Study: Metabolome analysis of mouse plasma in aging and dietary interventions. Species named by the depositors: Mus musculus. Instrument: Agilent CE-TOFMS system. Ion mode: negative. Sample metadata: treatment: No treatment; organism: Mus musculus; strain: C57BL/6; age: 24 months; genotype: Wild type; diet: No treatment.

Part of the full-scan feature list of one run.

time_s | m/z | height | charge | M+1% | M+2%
18 | 61.710 | 1.6e3 | - | - | -
18 | 61.751 | 1.5e3 | - | - | -
19 | 119.841 | 9.1e3 | - | - | -
19 | 58.883 | 4.2e3 | - | - | -
19 | 61.245 | 2.2e3 | - | - | -
19 | 121.381 | 2.0e3 | - | - | -
19 | 77.994 | 3.8e3 | - | - | -
19 | 106.026 | 2.0e3 | - | - | -
19 | 118.705 | 1.7e3 | - | - | -
20 | 120.275 | 5.9e3 | - | - | -
20 | 61.354 | 2.1e3 | - | - | -
21 | 61.158 | 2.6e3 | - | - | -
21 | 118.927 | 1.8e3 | - | - | -
21 | 92.191 | 3.9e3 | - | - | -
21 | 92.560 | 1.5e3 | - | - | -
22 | 58.754 | 4.3e3 | - | - | -
22 | 58.634 | 3.7e3 | - | - | -
22 | 121.522 | 1.8e3 | - | - | -
22 | 61.473 | 1.8e3 | - | - | -
23 | 118.616 | 1.7e3 | - | - | -
23 | 61.660 | 1.7e3 | - | - | -
23 | 60.130 | 9.2e3 | - | - | -
23 | 58.519 | 2.4e3 | - | - | -
23 | 106.022 | 2.1e3 | - | - | -
23 | 58.487 | 2.1e3 | - | - | -
23 | 134.044 | 2.1e3 | - | - | -
24 | 92.409 | 2.3e3 | - | - | -
25 | 59.914 | 8.2e3 | - | - | -
25 | 58.915 | 4.1e3 | - | - | -
26 | 120.486 | 4.3e3 | - | - | -
26 | 118.680 | 2.2e3 | - | - | -
27 | 61.090 | 3.3e3 | - | - | -
27 | 61.683 | 1.6e3 | - | - | -
27 | 59.979 | 1.4e4 | - | - | -
27 | 119.976 | 7.1e3 | - | - | -
27 | 60.329 | 5.5e3 | - | - | -
27 | 92.314 | 3.0e3 | - | - | -
28 | 58.750 | 4.4e3 | - | - | -
28 | 120.677 | 3.6e3 | - | - | -
29 | 118.508 | 1.9e3 | - | - | -
